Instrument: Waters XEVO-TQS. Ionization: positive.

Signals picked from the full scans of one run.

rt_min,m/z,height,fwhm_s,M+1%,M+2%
2.11,750.408,3.0e7,25,-,-
2.11,750.344,2.9e7,21,-,-
2.11,515.765,2.8e7,8,-,-
2.11,686.851,2.7e7,29,-,-
2.13,832.975,4.6e7,105,-,-
2.13,833.167,4.5e7,95,-,-
2.13,833.295,4.4e7,106,-,-
2.13,833.935,4.0e7,97,-,-
2.13,459.633,3.5e7,15,-,-
2.15,833.679,4.3e7,104,-,-
2.15,750.984,3.3e7,34,-,-
2.15,760.777,3.3e7,30,-,-
2.17,487.603,3.5e7,14,-,-
2.17,714.693,3.4e7,30,-,-
2.17,714.885,3.0e7,21,-,-
2.19,750.792,3.5e7,35,-,-
2.19,612.221,3.1e7,25,-,-
2.23,686.723,2.9e7,30,-,-
2.25,327.142,3.5e7,50,-,-
2.25,734.087,2.9e7,23,-,-
2.27,734.023,3.5e7,27,-,-
2.29,760.393,3.4e7,41,-,-
2.29,686.403,3.1e7,46,-,-
2.32,327.014,3.8e7,85,-,-
2.32,326.310,3.2e7,35,-,-
2.36,362.537,3.5e7,23,-,-
2.44,239.775,2.9e7,6,-,-
2.48,288.099,7.7e7,19,-,-
2.48,287.843,7.2e7,19,-,-
2.48,288.355,7.1e7,19,-,-
2.48,240.351,3.3e7,25,-,-
2.49,288.035,8.0e7,19,-,-
2.49,287.971,7.7e7,19,-,-
2.49,288.291,7.2e7,19,-,-
2.49,287.907,7.1e7,19,-,-
2.49,287.779,6.8e7,17,-,-
2.49,287.715,5.9e7,18,-,-
2.49,288.483,4.0e7,11,-,-
2.51,288.163,7.5e7,19,-,-
2.51,288.227,7.3e7,19,-,-
2.51,240.287,3.1e7,13,-,-
2.53,287.587,4.4e7,13,-,-
2.55,288.419,5.5e7,17,-,-
2.55,287.651,5.2e7,16,-,-
2.69,459.633,3.0e7,8,-,-
2.72,239.839,3.0e7,26,-,-
2.78,760.521,3.1e7,6,-,-
2.82,733.575,4.7e7,104,-,-
2.91,326.758,4.0e7,99,-,-
2.91,326.950,3.9e7,101,-,-
2.91,327.078,3.8e7,89,-,-
2.91,760.329,3.7e7,89,-,-
2.93,326.630,3.8e7,83,-,-
2.93,326.694,3.8e7,88,-,-
2.97,326.438,3.8e7,91,-,-
2.99,760.137,4.3e7,104,-,-
2.99,760.265,4.1e7,88,-,-
3.03,760.073,4.9e7,107,-,-
3.03,686.403,3.6e7,18,-,-
3.14,535.735,6.6e7,45,-,-
3.14,831.247,4.0e7,95,-,-
3.16,326.502,4.2e7,110,-,-
3.16,612.413,3.8e7,18,-,-
3.22,612.221,5.7e7,59,-,-
3.22,536.247,5.0e7,37,-,-
3.22,326.438,4.0e7,14,-,-
3.24,535.863,6.7e7,47,-,-
3.24,535.607,6.6e7,45,-,-
3.24,535.991,6.4e7,45,-,-
3.24,513.589,5.0e7,81,-,-
3.24,831.311,4.7e7,106,-,-
3.26,327.014,3.9e7,16,-,-
3.28,359.465,7.2e7,176,-,-
3.28,535.799,6.8e7,50,-,-
3.28,536.055,6.0e7,46,-,-
3.28,612.285,4.9e7,54,-,-
3.28,326.374,4.0e7,90,-,-
3.29,535.671,6.4e7,47,-,-
3.31,686.339,4.2e7,103,-,-
3.33,485.619,5.7e7,297,-,-
3.33,536.119,5.5e7,42,-,-
3.35,535.543,6.1e7,48,-,-
3.35,240.159,5.5e7,67,-,-
3.35,240.095,4.9e7,67,-,-
3.35,487.475,4.9e7,90,-,-
3.35,239.967,4.8e7,69,-,-
3.35,239.839,4.5e7,29,-,-
3.37,609.213,6.2e7,73,-,-
3.37,612.157,6.1e7,71,-,-
3.37,240.287,4.9e7,51,-,-
3.37,612.349,4.5e7,34,-,-
3.39,535.415,5.4e7,40,-,-
3.39,334.567,4.7e7,79,-,-
3.39,239.903,4.6e7,66,-,-
3.39,535.351,4.6e7,34,-,-
3.39,536.311,4.4e7,29,-,-
3.41,827.726,8.7e7,6,-,-
3.41,827.662,8.6e7,6,-,-
3.41,827.918,8.1e7,5,-,-
3.41,827.790,7.9e7,7,-,-
3.41,827.598,7.8e7,6,-,-
3.41,827.854,7.5e7,6,-,-
3.41,827.470,7.4e7,5,-,-
3.41,827.534,7.3e7,6,-,-
3.41,535.927,7.0e7,49,-,-
3.41,535.479,6.0e7,43,-,-
3.41,240.223,4.9e7,67,-,-
3.41,536.183,4.9e7,40,-,-
3.41,240.031,4.8e7,69,-,-
3.43,752.072,1.3e8,14,-,-
3.43,752.008,1.3e8,14,-,-
3.43,751.944,1.3e8,17,-,-
3.43,751.880,1.3e8,17,-,-
3.43,751.816,1.3e8,18,-,-
3.43,751.752,1.3e8,18,-,-
3.43,751.688,1.3e8,17,-,-
3.43,751.624,1.3e8,18,-,-
3.43,751.560,1.3e8,17,-,-
3.43,751.496,1.3e8,16,-,-
3.43,751.432,1.3e8,14,-,-
3.43,459.569,5.1e7,296,-,-
3.45,752.264,1.3e8,13,-,-
3.45,752.200,1.3e8,13,-,-
3.45,752.136,1.3e8,13,-,-
3.45,752.328,1.3e8,10,-,-
3.45,751.240,1.3e8,10,-,-
3.45,751.304,1.3e8,13,-,-
3.45,752.392,1.3e8,9,-,-
3.45,753.032,1.3e8,7,-,-
3.45,752.968,1.3e8,7,-,-
3.45,752.904,1.3e8,8,-,-
3.45,752.840,1.3e8,8,-,-
3.45,752.776,1.3e8,8,-,-
3.45,752.712,1.3e8,9,-,-
3.45,752.648,1.3e8,9,-,-
3.45,752.584,1.3e8,9,-,-
3.45,752.520,1.3e8,8,-,-
3.45,752.456,1.3e8,9,-,-
3.45,751.368,1.3e8,14,-,-
3.47,751.176,1.3e8,7,-,-
3.47,753.288,1.3e8,5,-,-
3.47,753.224,1.3e8,7,-,-
3.47,753.160,1.3e8,7,-,-
3.47,753.096,1.3e8,7,-,-
3.54,714.501,1.3e8,40,-,-
3.54,714.565,1.3e8,41,-,-
3.54,714.629,1.3e8,40,-,-
3.54,714.693,1.3e8,41,-,-
3.54,714.821,1.3e8,41,-,-
3.54,714.885,1.3e8,41,-,-
3.54,714.949,1.3e8,40,-,-
3.54,715.013,1.3e8,39,-,-
3.54,714.757,1.3e8,41,-,-
3.56,714.309,1.3e8,38,-,-
3.56,714.373,1.3e8,39,-,-
3.56,714.437,1.3e8,39,-,-
3.56,715.077,1.3e8,36,-,-
3.56,715.205,1.3e8,33,-,-
3.56,715.141,1.3e8,34,-,-
3.56,715.461,1.2e8,28,-,-
3.56,715.525,1.2e8,28,-,-
3.56,715.845,1.1e8,28,-,-
3.56,716.229,6.5e7,25,-,-
3.56,716.293,5.3e7,8,-,-
3.56,716.421,4.1e7,5,-,-
3.58,715.333,1.3e8,32,-,-
3.58,715.269,1.3e8,33,-,-
3.58,715.653,1.3e8,27,-,-
3.58,715.717,1.3e8,28,-,-
3.58,715.781,1.2e8,28,-,-
3.58,715.589,1.2e8,28,-,-
3.58,714.181,1.2e8,31,-,-
3.58,715.397,1.2e8,28,-,-
3.58,715.973,1.1e8,27,-,-
3.58,715.909,1.1e8,28,-,-
3.58,202.012,1.1e8,6,-,-
3.58,201.948,1.1e8,6,-,-
3.58,202.140,1.0e8,6,-,-
3.58,201.884,1.0e8,6,-,-
3.58,202.204,9.9e7,6,-,-
3.58,716.037,9.3e7,28,-,-
3.58,716.101,9.0e7,27,-,-
3.58,202.268,9.0e7,6,-,-
3.58,201.692,8.5e7,6,-,-
3.58,714.117,8.0e7,28,-,-
3.58,202.332,7.5e7,5,-,-
3.58,716.357,4.7e7,8,-,-
3.58,362.537,4.2e7,5,-,-
3.60,714.245,1.3e8,33,-,-
3.60,202.076,1.0e8,7,-,-
3.60,201.820,9.4e7,6,-,-
3.60,201.756,9.1e7,6,-,-
3.60,201.628,7.1e7,5,-,-
3.60,716.165,7.1e7,26,-,-
3.60,729.990,4.9e7,14,-,-
3.66,733.319,5.1e7,16,-,-
3.66,733.447,4.4e7,6,-,-
3.66,733.383,4.3e7,10,-,-
3.66,733.511,3.9e7,8,-,-
3.77,714.565,1.3e8,41,-,-
3.77,714.629,1.3e8,40,-,-
3.77,714.821,1.3e8,41,-,-
3.77,714.693,1.3e8,41,-,-
3.77,714.885,1.3e8,41,-,-
3.77,751.944,5.7e7,19,-,-
3.77,752.008,5.5e7,20,-,-
3.77,751.368,5.4e7,20,-,-
3.77,752.072,4.9e7,11,-,-
3.77,751.304,4.6e7,12,-,-
3.77,686.339,4.2e7,192,-,-
3.77,487.475,3.9e7,12,-,-
3.79,714.373,1.3e8,39,-,-
3.79,714.437,1.3e8,39,-,-
3.79,714.501,1.3e8,40,-,-
3.79,833.807,4.5e7,204,-,-
3.79,334.567,4.1e7,8,-,-
3.81,751.496,5.4e7,22,-,-
3.81,751.240,4.7e7,6,-,-
3.81,752.136,4.5e7,7,-,-
3.81,326.566,4.2e7,187,-,-
3.83,326.822,4.4e7,194,-,-
3.83,326.630,4.4e7,14,-,-
3.83,327.014,4.3e7,187,-,-
3.84,833.103,4.5e7,196,-,-
3.84,326.438,4.3e7,191,-,-
3.86,831.311,4.7e7,196,-,-
3.86,326.950,4.3e7,187,-,-
3.88,326.502,4.3e7,194,-,-
3.88,712.261,4.2e7,186,-,-
3.90,712.197,5.4e7,193,-,-
3.90,694.276,4.4e7,194,-,-
3.92,694.212,5.3e7,201,-,-
3.92,326.374,4.1e7,194,-,-
3.94,326.694,4.3e7,186,-,-
3.96,326.886,4.3e7,196,-,-
4.00,833.871,4.2e7,204,-,-
4.00,760.265,4.0e7,183,-,-
4.02,831.247,3.9e7,24,-,-
4.09,733.575,5.0e7,174,-,-
4.15,513.589,5.1e7,51,-,-
4.23,240.031,3.5e7,13,-,-
4.24,709.061,3.9e7,24,-,-
4.26,362.537,3.5e7,31,-,-
4.26,240.095,3.4e7,67,-,-
4.32,612.221,3.7e7,166,-,-
4.34,239.967,3.2e7,9,-,-
4.38,760.393,3.1e7,8,-,-
4.40,327.142,3.2e7,7,-,-
4.44,694.340,3.5e7,26,-,-
4.45,834.063,3.6e7,16,-,-
4.51,487.539,3.5e7,37,-,-
4.53,733.127,9.6e7,208,-,-
4.53,240.159,3.6e7,26,-,-
4.55,240.287,3.3e7,19,-,-
4.63,240.031,3.5e7,11,-,-
4.64,709.061,4.7e7,18,-,-
4.64,834.063,3.6e7,8,-,-
4.74,834.127,3.5e7,22,-,-
4.76,327.142,3.5e7,9,-,-
4.78,686.531,3.2e7,10,-,-
4.84,104.020,8.9e7,11,-,-
4.84,104.084,8.7e7,11,-,-
4.84,104.212,8.4e7,11,-,-
4.84,104.148,8.1e7,11,-,-
4.84,103.828,8.1e7,11,-,-
4.84,103.892,8.0e7,11,-,-
4.84,103.700,7.8e7,9,-,-
4.84,103.956,7.8e7,11,-,-
4.84,103.764,7.0e7,11,-,-
4.84,103.636,6.2e7,9,-,-
4.84,104.276,6.2e7,10,-,-
4.84,104.340,4.9e7,7,-,-
4.84,103.572,4.9e7,8,-,-
4.87,714.629,3.5e7,6,-,-
4.93,686.467,3.3e7,14,-,-
4.99,686.531,3.6e7,19,-,-
4.99,535.799,3.1e7,8,-,-
5.01,612.285,3.1e7,9,-,-
5.08,714.821,3.4e7,16,-,-
5.10,239.967,3.7e7,29,-,-
5.14,240.287,3.3e7,13,-,-
5.16,733.767,4.5e7,169,-,-
5.16,686.659,3.2e7,15,-,-
5.20,535.863,3.1e7,17,-,-
5.20,612.285,3.0e7,7,-,-
5.22,240.223,3.9e7,48,-,-
5.22,714.501,3.4e7,27,-,-
5.22,714.885,3.3e7,24,-,-
5.22,239.903,3.2e7,7,-,-
5.25,834.127,3.2e7,31,-,-
5.29,162.009,5.0e7,7,-,-
5.31,161.817,4.8e7,7,-,-
5.31,161.881,4.7e7,7,-,-
5.33,162.137,4.9e7,6,-,-
5.33,161.945,4.8e7,7,-,-
5.33,161.753,4.7e7,6,-,-
5.33,162.073,4.5e7,7,-,-
5.33,161.689,4.4e7,5,-,-
5.33,162.201,4.3e7,6,-,-
5.33,161.625,3.8e7,6,-,-
5.39,327.142,3.5e7,39,-,-
5.39,535.863,3.1e7,10,-,-
5.43,535.799,3.5e7,13,-,-
5.46,686.467,3.4e7,55,-,-
5.46,535.735,3.4e7,10,-,-
5.48,729.990,6.2e7,175,-,-
5.48,239.903,3.2e7,25,-,-
5.50,714.757,3.6e7,11,-,-
5.50,694.340,3.5e7,16,-,-
5.52,612.285,3.2e7,30,-,-
5.54,709.061,3.5e7,48,-,-
5.60,714.821,3.3e7,16,-,-
5.65,834.191,3.2e7,33,-,-
5.65,760.649,2.9e7,9,-,-
5.67,733.703,4.7e7,170,-,-
5.69,734.023,3.6e7,6,-,-
5.69,760.457,3.0e7,9,-,-
5.79,714.757,3.3e7,43,-,-
5.84,513.589,4.5e7,113,-,-
5.84,327.142,3.3e7,23,-,-
5.86,834.127,3.3e7,54,-,-
5.86,686.659,3.1e7,11,-,-
5.88,459.633,3.5e7,54,-,-
5.88,686.531,3.2e7,34,-,-
5.90,239.967,3.3e7,62,-,-
5.92,760.393,3.0e7,21,-,-
5.94,714.501,3.1e7,10,-,-
5.96,487.539,4.0e7,112,-,-
5.96,326.310,3.2e7,7,-,-
5.98,612.285,3.3e7,10,-,-
6.00,686.595,3.3e7,41,-,-
6.00,535.735,3.1e7,16,-,-
6.04,240.287,3.3e7,54,-,-
6.05,535.671,3.1e7,16,-,-
6.07,487.475,4.2e7,178,-,-
6.15,240.159,3.6e7,101,-,-
6.15,239.903,3.3e7,21,-,-
6.15,686.659,3.0e7,21,-,-
6.19,459.633,3.9e7,9,-,-
6.19,362.537,3.8e7,87,-,-
6.23,733.447,5.2e7,174,-,-
6.23,733.511,5.0e7,174,-,-
6.23,694.340,3.6e7,69,-,-
6.25,714.821,3.2e7,39,-,-
6.26,686.723,3.0e7,10,-,-
6.32,714.693,3.5e7,33,-,-
6.34,714.885,3.2e7,14,-,-
6.36,709.061,3.9e7,41,-,-
6.40,760.393,3.1e7,10,-,-
6.42,327.142,3.2e7,19,-,-
6.45,535.863,3.3e7,42,-,-
6.47,831.247,3.7e7,70,-,-
6.47,734.023,3.2e7,19,-,-
6.47,686.531,3.2e7,30,-,-
6.51,760.329,3.7e7,155,-,-
6.55,515.701,3.7e7,170,-,-
6.57,535.927,3.3e7,16,-,-
6.57,760.585,3.0e7,11,-,-
6.59,686.595,3.2e7,11,-,-
6.59,239.903,3.0e7,9,-,-
6.61,239.967,3.5e7,14,-,-
6.61,714.629,3.0e7,11,-,-
6.63,733.831,4.5e7,167,-,-
6.63,760.457,3.1e7,23,-,-
6.64,733.255,7.5e7,207,-,-
6.64,733.319,6.0e7,178,-,-
6.64,733.383,5.7e7,174,-,-
6.64,733.639,4.7e7,171,-,-
6.64,733.895,4.1e7,167,-,-
6.64,733.959,3.8e7,79,-,-
6.70,834.127,3.5e7,17,-,-
6.72,714.693,3.2e7,9,-,-
6.72,239.839,3.0e7,9,-,-
6.76,612.285,3.2e7,8,-,-
6.89,125.782,1.3e8,46,-,-
6.91,125.590,1.3e8,46,-,-
6.91,125.654,1.3e8,46,-,-
6.91,125.718,1.3e8,46,-,-
6.91,125.846,1.3e8,47,-,-
6.91,125.910,1.3e8,47,-,-
6.91,125.974,1.3e8,47,-,-
6.91,126.038,1.3e8,46,-,-
6.91,126.102,1.3e8,46,-,-
6.91,125.526,1.3e8,43,-,-
6.93,126.166,1.3e8,41,-,-
6.93,125.462,1.3e8,40,-,-
6.95,97.748,4.7e7,18,-,-
6.95,97.684,4.5e7,18,-,-
6.97,126.230,1.3e8,34,-,-
6.97,256.032,9.4e7,21,-,-
6.97,256.096,8.0e7,19,-,-
6.97,214.301,6.8e7,14,-,-
6.99,255.904,1.1e8,19,-,-
6.99,255.840,1.1e8,21,-,-
6.99,255.968,1.0e8,19,-,-
6.99,255.712,1.0e8,22,-,-
6.99,214.877,1.0e8,21,-,-
6.99,215.005,9.9e7,19,-,-
6.99,255.520,9.4e7,21,-,-
6.99,255.456,8.9e7,22,-,-
